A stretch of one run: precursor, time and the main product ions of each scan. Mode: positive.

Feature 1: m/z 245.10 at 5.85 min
87.02 18
107.09 100
110.98 41
111.02 23
114.03 18
115.01 19
133.04 20
135.08 70
140.99 46
141.04 21
169.55 19
181.07 19
191.94 19
200.95 19
209.06 24
210.91 19
221.92 19
231.93 29

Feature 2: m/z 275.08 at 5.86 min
101.98 28
107.09 100
134.94 47
135.08 85
155.00 29
155.07 32
162.94 49
186.94 28
205.02 32
214.92 49
216.94 34
221.93 28
239.96 31
247.97 30
251.46 29
260.42 36
260.92 34
268.93 28

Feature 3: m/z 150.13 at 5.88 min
93.07 3
94.07 3
104.05 4
105.05 3
106.07 6
107.07 4
108.08 3
110.97 4
116.94 3
119.06 3
120.08 22
121.09 6
132.08 3
134.10 60
134.94 3
135.11 100
136.11 15
150.13 23

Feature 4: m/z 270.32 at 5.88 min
91.05 15
98.98 15
107.09 28
123.04 16
133.05 16
133.07 17
135.08 36
158.19 100
159.20 17
164.93 16
185.13 17
191.94 16
209.05 18
213.04 18
225.89 17
237.93 17
238.92 18
270.32 41

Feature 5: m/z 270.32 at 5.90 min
91.05 27
98.00 32
105.54 32
134.94 44
135.08 30
142.55 34
158.19 100
159.19 36
173.01 30
175.92 26
178.91 28
193.98 27
212.47 31
213.01 27
214.93 26
226.92 26
237.93 28
270.32 67

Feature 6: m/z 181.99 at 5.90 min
97.96 46
101.95 40
106.96 43
122.95 62
124.00 40
124.97 44
133.99 44
135.95 48
138.96 57
142.99 56
145.98 46
151.02 43
152.95 100
156.98 50
158.97 85
159.97 50
166.97 38
170.93 44

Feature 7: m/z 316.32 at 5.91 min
106.09 21
134.94 27
140.92 20
162.94 18
202.95 18
216.89 18
239.39 18
241.41 18
250.94 17
270.29 18
271.86 18
278.91 17
298.31 29
299.32 18
299.90 18
300.90 18
316.32 100
316.37 18

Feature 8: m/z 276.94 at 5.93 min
107.95 46
123.04 54
134.95 45
152.96 46
177.40 54
177.88 57
180.95 49
185.91 52
187.11 58
193.91 47
198.96 60
200.39 48
204.99 45
217.95 49
221.93 45
222.99 55
234.96 100
252.96 78

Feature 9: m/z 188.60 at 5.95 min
103.53 32
108.02 41
108.93 31
115.05 30
121.97 38
126.97 31
138.07 31
138.57 35
147.08 29
148.07 55
149.02 36
156.08 36
156.58 49
165.09 100
168.08 35
177.09 73
184.49 30
186.10 31

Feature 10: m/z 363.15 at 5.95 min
98.98 15
145.00 14
181.99 15
206.95 14
256.02 13
279.12 15
292.90 16
304.42 13
306.15 13
306.48 14
317.15 61
320.91 19
323.16 21
335.16 100
336.16 26
338.92 17
353.17 54
354.18 13

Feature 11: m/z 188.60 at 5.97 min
107.09 44
138.07 55
140.96 53
149.12 53
156.08 100
156.59 50
160.07 56
163.96 45
163.99 52
164.46 46
165.09 98
165.59 52
166.09 45
167.59 49
172.09 46
176.50 49
177.09 64
181.99 49

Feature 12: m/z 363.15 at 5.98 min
152.95 33
164.99 44
226.00 24
254.42 23
275.58 23
279.10 21
290.90 26
299.42 25
309.88 23
313.49 24
317.14 52
318.16 27
318.88 21
327.23 25
330.40 21
335.16 100
341.06 24
353.17 33

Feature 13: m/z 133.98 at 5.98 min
82.94 36
88.95 15
101.00 28
106.06 38
106.97 31
115.97 39
116.47 28
116.93 23
121.09 100
132.43 26
133.60 11
133.98 80
134.09 36
134.12 8

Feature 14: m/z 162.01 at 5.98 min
97.96 60
101.96 48
108.05 19
116.93 58
120.08 40
123.11 63
124.98 40
129.02 49
131.06 52
133.98 100
134.94 35
135.11 73
135.68 18
140.03 43
145.07 35
146.09 42
146.11 50
147.10 32

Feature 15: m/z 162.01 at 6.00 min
86.07 10
102.01 45
106.97 46
114.95 50
116.93 46
118.94 44
123.95 32
125.48 54
131.07 39
133.98 100
134.10 38
135.11 84
142.99 60
143.99 40
146.11 49
149.12 60
152.96 35
156.98 34

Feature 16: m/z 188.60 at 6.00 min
100.96 54
110.97 46
114.99 45
118.95 43
125.94 50
128.96 48
134.10 100
137.45 45
146.49 42
147.08 51
148.02 50
148.06 53
149.13 89
151.01 37
164.97 46
175.10 50
181.99 46
188.98 40

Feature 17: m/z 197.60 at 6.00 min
116.03 18
138.95 42
140.96 69
156.08 18
156.97 73
157.03 17
158.97 56
162.96 18
163.09 17
164.08 17
165.09 31
168.97 16
170.97 15
173.45 19
173.62 20
174.97 64
176.98 100
194.99 18

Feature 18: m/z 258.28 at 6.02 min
107.06 34
118.92 52
122.95 26
158.93 67
163.42 26
163.98 33
188.02 25
196.91 26
198.92 64
199.99 25
200.92 100
208.95 30
216.93 33
218.94 70
234.95 36
236.95 73
252.95 67
256.30 48

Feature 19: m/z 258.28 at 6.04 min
107.08 28
109.10 24
124.00 25
138.56 29
172.41 26
175.06 26
188.03 32
195.91 24
198.92 35
200.93 51
216.93 36
218.94 30
218.96 26
224.45 29
234.95 49
236.95 100
240.94 29
251.91 29

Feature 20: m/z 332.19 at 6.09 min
91.06 58
93.07 54
100.99 58
111.04 63
135.01 64
155.58 55
164.95 57
171.54 60
194.11 100
222.95 90
224.91 61
236.91 56
245.87 62
272.90 69
279.89 65
289.91 65
300.91 65
306.94 57

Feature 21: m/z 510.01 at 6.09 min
196.96 52
337.26 100
338.29 55
347.01 50
372.85 60
376.84 43
379.83 46
382.86 65
413.38 44
413.82 53
415.25 50
428.83 44
431.92 53
442.69 56
447.90 63
458.85 43
463.10 51
465.97 62

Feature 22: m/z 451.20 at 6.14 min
194.91 47
301.87 51
325.87 46
329.88 62
331.17 55
336.92 48
349.04 47
354.89 57
359.87 55
364.88 46
365.84 48
368.89 47
369.15 48
388.83 53
405.16 100
406.17 59
423.18 82
424.19 72

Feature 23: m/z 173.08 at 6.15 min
89.97 40
90.99 30
115.97 28
117.94 22
121.03 47
132.00 58
134.94 35
136.95 42
140.57 38
143.49 25
148.98 43
150.02 28
152.95 23
156.96 100
160.10 37
169.99 28
170.97 48
173.00 25

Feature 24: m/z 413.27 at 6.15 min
141.96 53
256.89 67
266.16 51
273.85 68
316.85 51
322.90 57
325.06 49
332.88 50
334.86 84
336.87 52
337.90 54
350.89 100
352.87 52
367.11 58
368.88 52
370.88 62
371.89 50
405.17 56

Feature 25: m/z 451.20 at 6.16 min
98.98 37
265.27 40
313.28 63
323.25 37
329.16 37
332.87 39
341.24 34
352.86 39
352.89 34
359.89 42
360.86 40
369.15 100
387.17 39
399.00 40
399.52 39
405.16 62
429.85 35
446.21 39

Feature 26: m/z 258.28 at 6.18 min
91.05 20
113.02 22
146.92 24
182.94 25
183.44 25
186.91 23
189.05 20
192.45 27
198.93 20
199.91 23
200.93 77
201.93 23
202.95 23
212.92 20
218.94 35
228.93 24
236.95 100
254.96 36

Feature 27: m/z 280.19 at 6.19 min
128.02 34
147.01 39
149.55 41
153.10 41
162.97 39
166.93 36
193.95 46
194.08 38
194.91 34
212.93 36
219.92 39
224.02 34
224.13 100
236.91 40
241.96 39
251.16 38
262.89 34
280.18 42

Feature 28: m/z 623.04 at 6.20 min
135.01 34
137.13 33
290.08 33
294.97 38
424.84 33
435.00 32
463.80 36
481.80 32
496.28 34
507.52 43
510.79 37
512.80 32
558.01 32
588.75 31
590.78 34
621.30 36
621.42 66
623.05 100

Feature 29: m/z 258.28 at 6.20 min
118.92 33
143.55 43
147.77 34
155.91 33
158.93 76
161.96 39
163.98 28
176.95 27
177.90 37
198.92 48
212.92 68
215.17 33
218.94 87
230.93 28
235.94 27
236.95 100
252.95 55
254.96 55

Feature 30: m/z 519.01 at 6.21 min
156.07 47
202.94 48
297.94 52
305.18 49
375.89 52
387.85 58
395.49 100
424.49 73
437.82 60
438.85 61
441.54 52
442.50 81
448.81 52
451.50 79
452.81 48
459.24 52
498.51 89
498.99 49

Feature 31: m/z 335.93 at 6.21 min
155.92 43
212.09 35
224.91 51
246.91 43
247.87 54
258.88 59
269.92 44
276.89 100
277.06 60
281.91 54
286.89 38
290.90 81
294.91 49
297.91 58
312.92 88
314.93 43
328.92 40
334.24 36

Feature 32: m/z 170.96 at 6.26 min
88.95 15
90.98 21
116.93 32
124.98 46
134.94 100
138.95 26
142.99 34
152.49 43
152.95 50

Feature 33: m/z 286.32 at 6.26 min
86.10 37
104.11 62
112.99 58
120.52 41
129.53 52
130.02 37
136.93 57
138.53 100
147.54 41
152.05 44
184.08 92
201.91 41
207.89 43
210.97 54
214.92 37
216.92 36
268.93 39
272.92 44

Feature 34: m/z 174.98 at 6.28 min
104.01 15
105.05 17
116.93 19
117.00 16
120.93 20
122.95 18
127.89 19
127.94 17
134.94 19
136.94 13
138.95 53
150.95 14
156.96 31
158.97 16
159.05 12
168.92 16
172.96 24
174.97 100

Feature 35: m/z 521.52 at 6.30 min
104.11 34
150.97 28
184.08 100
278.22 28
301.91 29
339.30 85
339.49 26
395.49 43
416.19 38
433.49 27
439.52 29
442.99 39
452.01 31
459.25 51
480.49 32
489.49 26
496.28 28
507.50 42

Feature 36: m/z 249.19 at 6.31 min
100.97 49
112.92 46
134.95 50
156.92 67
159.08 54
168.96 46
182.94 61
184.92 47
191.95 58
200.94 58
203.46 61
212.92 55
214.92 100
222.94 64
224.44 48
230.92 48
231.94 44
249.09 52

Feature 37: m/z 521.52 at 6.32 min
112.99 10
184.08 100
341.49 12
358.68 13
368.97 11
386.48 10
395.50 18
405.51 12
431.81 12
441.82 10
442.50 12
451.50 17
459.17 12
459.25 12
480.98 11
498.16 13
507.49 17
507.56 12

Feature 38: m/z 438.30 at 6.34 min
124.02 7
170.91 9
223.91 7
253.45 7
263.94 9
266.29 100
267.29 32
284.30 35
285.31 12
291.90 10
319.19 8
343.16 7
352.89 8
369.88 12
384.35 7
390.81 7
391.14 8
394.86 10

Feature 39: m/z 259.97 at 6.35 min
98.98 29
118.92 41
124.98 35
136.93 42
154.94 30
165.93 54
174.96 27
182.98 29
198.92 46
199.93 28
200.93 73
202.95 36
212.92 27
218.94 82
236.95 100
248.95 54
254.96 70
255.96 38

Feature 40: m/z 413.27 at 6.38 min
133.98 43
151.16 48
189.02 62
205.42 36
292.91 50
292.93 46
306.41 41
311.90 37
313.83 39
315.86 37
318.86 40
330.40 46
331.88 53
338.12 38
340.53 43
344.72 37
350.88 54
370.88 100

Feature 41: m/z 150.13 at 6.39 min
89.95 2
93.07 2
103.05 4
106.07 2
107.07 3
108.09 2
117.07 2
120.08 19
120.95 2
121.09 3
122.06 3
124.02 2
124.08 2
133.09 2
134.10 30
135.11 100
136.11 8
150.13 13

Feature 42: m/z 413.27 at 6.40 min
138.53 33
160.04 33
163.02 35
273.86 36
307.25 33
314.86 40
320.91 32
329.56 36
332.40 40
332.87 35
336.58 38
339.23 33
361.94 37
366.88 34
370.89 100
371.88 43
372.89 50
388.89 61

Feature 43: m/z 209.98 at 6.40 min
88.95 53
97.96 42
104.95 51
124.98 100
127.94 53
133.98 44
140.96 98
153.95 53
154.96 47
156.62 49
157.98 45
158.97 45
161.95 53
167.98 44
176.98 93
178.92 56
194.91 48
200.94 49

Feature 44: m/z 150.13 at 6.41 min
93.07 2
95.08 3
106.07 5
107.08 3
108.09 3
117.06 3
119.07 3
120.08 25
121.08 3
122.10 3
124.07 3
134.10 75
134.16 3
134.94 4
135.11 100
136.11 9
148.11 4
150.13 22

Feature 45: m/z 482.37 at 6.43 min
104.11 100
117.09 27
155.01 28
184.08 73
236.08 29
263.64 36
283.26 26
301.94 29
312.92 28
313.28 29
349.85 27
352.87 25
373.83 33
376.87 32
380.01 27
423.82 29
430.87 37
480.26 31

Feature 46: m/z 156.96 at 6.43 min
96.00 28
97.96 100
106.96 39
107.97 36
109.08 35
115.97 44
117.93 30
118.92 30
124.98 41
125.48 80
126.97 25
133.98 72
134.98 30
135.94 36
136.94 38
140.96 44
142.98 32
152.95 36

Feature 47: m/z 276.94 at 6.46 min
132.97 43
134.94 79
149.02 48
152.96 45
164.96 42
176.10 47
192.90 47
193.92 55
199.93 49
204.91 45
214.93 45
216.95 100
216.98 48
218.94 50
232.39 49
239.94 45
269.93 46
272.88 46

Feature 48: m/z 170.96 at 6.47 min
72.11 33
90.98 36
110.98 40
116.94 45
133.98 40
134.94 100
136.94 50
143.97 44
150.02 42
152.95 23
158.10 37
165.47 45
170.96 50

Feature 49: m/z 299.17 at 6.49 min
158.93 97
160.95 49
162.01 49
193.10 59
194.92 100
194.95 46
198.50 54
213.92 49
220.42 55
221.93 46
224.13 53
230.94 85
239.95 67
243.87 54
269.92 52
277.91 48
292.40 54
298.94 50

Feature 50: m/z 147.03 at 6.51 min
88.96 46
120.08 75
122.02 50
122.97 30
125.02 44
131.96 31
132.06 29
133.08 29
134.10 39
135.11 100
139.76 46
142.99 56

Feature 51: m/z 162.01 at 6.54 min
93.07 38
103.07 49
104.01 50
106.96 55
115.97 62
116.93 51
124.98 43
132.06 40
133.98 50
134.10 66
135.11 37
135.95 44
136.94 58
142.99 49
143.94 50
145.08 37
146.10 100
149.12 54

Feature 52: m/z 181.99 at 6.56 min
97.97 31
99.96 33
101.95 64
122.95 29
125.16 36
127.95 35
133.98 36
135.94 39
136.94 40
139.00 30
140.97 39
152.96 29
158.97 100
174.99 65
176.98 26
182.08 28

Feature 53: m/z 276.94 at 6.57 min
87.02 63
91.05 61
99.99 62
134.94 51
149.03 49
162.94 87
173.94 61
178.94 71
179.97 50
198.93 58
210.95 53
213.92 50
222.42 54
222.93 57
232.93 55
232.97 48
234.96 100
240.93 61

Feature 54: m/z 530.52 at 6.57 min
153.01 69
275.17 67
329.89 64
392.89 66
399.02 77
424.84 63
429.86 78
450.04 76
450.30 76
453.03 64
471.29 99
473.24 78
474.26 63
476.92 100
480.49 66
490.08 99
509.82 66
511.03 75

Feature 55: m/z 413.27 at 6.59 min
200.97 50
209.01 48
218.10 41
248.96 42
252.15 49
268.15 44
283.35 44
292.90 54
301.15 48
312.19 49
322.21 41
333.24 46
334.86 55
352.90 48
364.02 48
368.89 41
370.88 100
403.81 50

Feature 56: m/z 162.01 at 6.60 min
101.95 100
104.01 33
115.97 42
116.47 41
120.08 27
120.94 34
122.51 26
122.95 35
131.06 31
133.98 71
134.09 30
135.10 49
135.13 33
138.95 28
142.98 35
148.95 34
156.98 36
159.01 24

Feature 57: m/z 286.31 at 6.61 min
109.10 54
117.96 54
174.99 57
198.91 49
207.94 46
216.92 100
222.91 46
226.91 49
227.92 42
230.93 47
234.94 69
239.93 44
242.93 45
249.95 45
260.94 50
270.92 61
282.02 47
284.34 62

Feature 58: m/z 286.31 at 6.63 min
109.10 48
118.92 50
128.14 44
162.92 43
198.92 82
206.89 51
216.92 43
216.95 100
218.94 47
224.94 50
234.94 42
240.94 46
241.95 44
260.93 54
262.94 51
263.44 48
279.93 60
280.94 53

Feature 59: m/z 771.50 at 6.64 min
184.07 100
227.09 23
436.81 25
479.20 25
489.32 22
582.83 22
605.71 21
606.81 23
618.44 27
659.10 28
672.77 24
674.85 25
705.39 23
709.51 32
723.24 32
768.57 26
771.50 68
771.61 33

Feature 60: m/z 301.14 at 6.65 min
194.91 100
212.92 43
214.93 44
219.92 44
221.96 43
226.91 50
230.94 91
233.89 52
236.87 58
238.24 49
240.42 59
244.93 44
251.92 60
260.91 42
262.50 40
280.95 40
281.19 42
298.88 48

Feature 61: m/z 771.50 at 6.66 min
135.01 9
136.08 13
184.08 50
185.08 10
195.00 11
226.95 9
338.48 12
370.95 11
568.51 10
585.80 9
595.19 10
609.70 11
648.75 10
658.21 11
680.35 13
710.56 12
733.68 14
771.50 100

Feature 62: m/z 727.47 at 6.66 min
133.09 18
184.08 23
221.19 17
262.15 26
335.14 17
389.02 18
444.29 16
491.83 16
556.18 18
594.74 16
595.78 19
596.79 15
613.76 19
630.88 16
639.71 19
645.77 23
665.98 16
727.47 100

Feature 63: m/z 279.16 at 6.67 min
102.97 36
118.94 36
121.03 39
134.94 78
136.94 41
149.03 100
152.95 43
179.00 43
193.95 45
194.01 36
194.91 34
200.91 47
214.92 92
215.92 45
232.94 52
236.94 36
239.94 36
260.91 41

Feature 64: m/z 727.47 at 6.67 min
176.07 21
255.12 17
291.22 18
331.23 19
413.27 20
461.89 21
543.31 19
558.76 17
569.53 21
582.72 23
606.68 20
609.76 24
619.88 20
636.02 22
668.50 17
669.49 18
683.97 23
727.47 100

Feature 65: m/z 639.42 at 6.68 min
107.97 15
123.94 11
207.13 9
221.14 9
234.94 8
305.18 10
365.17 10
365.21 12
373.13 9
402.85 10
410.88 9
454.83 8
523.82 8
616.18 11
636.39 8
637.46 8
639.42 100
639.57 9

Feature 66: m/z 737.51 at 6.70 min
184.07 10
221.14 13
298.02 13
519.08 13
558.78 8
564.82 8
566.42 10
606.24 11
618.73 11
631.57 10
638.76 10
661.89 8
676.23 9
689.75 8
721.68 10
735.48 8
737.51 100
737.60 10

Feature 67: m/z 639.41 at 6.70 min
125.02 8
312.89 7
361.16 6
361.27 9
371.18 8
390.14 9
421.66 9
433.81 10
457.31 11
464.88 6
494.83 9
517.30 8
530.79 7
576.81 8
576.86 6
600.84 7
639.28 9
639.42 100

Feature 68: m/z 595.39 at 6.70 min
136.93 15
276.90 13
309.61 12
319.17 13
378.75 11
410.91 13
436.82 12
437.84 13
459.26 12
460.81 12
468.76 14
473.32 12
474.34 12
489.00 13
519.77 13
581.81 13
595.39 100
595.62 11

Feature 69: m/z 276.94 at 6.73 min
131.08 47
134.95 49
135.12 60
149.03 79
152.95 83
180.95 72
194.93 55
200.93 100
216.94 46
219.11 47
222.99 47
231.93 61
234.96 53
240.53 57
240.93 56
250.96 54
252.93 55
260.85 67

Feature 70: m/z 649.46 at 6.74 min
134.02 9
184.08 8
289.92 8
342.84 7
434.83 7
461.32 7
472.80 7
484.85 7
502.83 7
527.23 9
540.80 7
560.89 7
562.79 7
579.11 8
589.19 7
647.22 7
649.46 100
649.66 7

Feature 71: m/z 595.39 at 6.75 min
117.05 5
166.10 7
196.07 7
223.07 7
241.01 6
247.13 5
370.94 6
400.77 6
432.85 6
457.32 9
461.43 6
465.23 6
492.78 6
518.02 5
536.82 5
548.76 6
579.12 5
595.39 100

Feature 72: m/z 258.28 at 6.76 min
112.92 22
118.92 21
148.92 22
161.96 20
183.47 26
194.90 18
199.91 20
200.93 35
206.43 18
210.92 20
216.94 24
229.94 22
234.95 47
235.95 21
236.95 100
241.95 21
252.98 20
254.96 18

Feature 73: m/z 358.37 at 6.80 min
105.01 38
106.09 30
180.95 30
235.94 30
245.90 30
252.09 30
255.38 30
258.92 34
269.92 32
270.93 57
280.02 30
298.90 36
302.38 41
319.43 35
325.89 35
339.23 31
340.36 52
358.37 100

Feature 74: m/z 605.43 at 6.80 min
146.99 66
163.10 96
250.97 74
262.04 71
300.97 84
332.22 66
332.95 71
341.24 62
374.63 92
389.87 75
455.04 63
456.86 64
458.74 84
472.84 75
475.81 81
508.29 70
518.33 70
605.44 100

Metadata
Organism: Homo sapiens
Instrument: maXis
Study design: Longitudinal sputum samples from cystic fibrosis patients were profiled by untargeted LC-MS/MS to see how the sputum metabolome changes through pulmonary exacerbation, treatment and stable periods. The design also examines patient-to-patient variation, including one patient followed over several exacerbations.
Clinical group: cystic fibrosis
Material: sputum
Extract: ethyl acetate then methanol
Method: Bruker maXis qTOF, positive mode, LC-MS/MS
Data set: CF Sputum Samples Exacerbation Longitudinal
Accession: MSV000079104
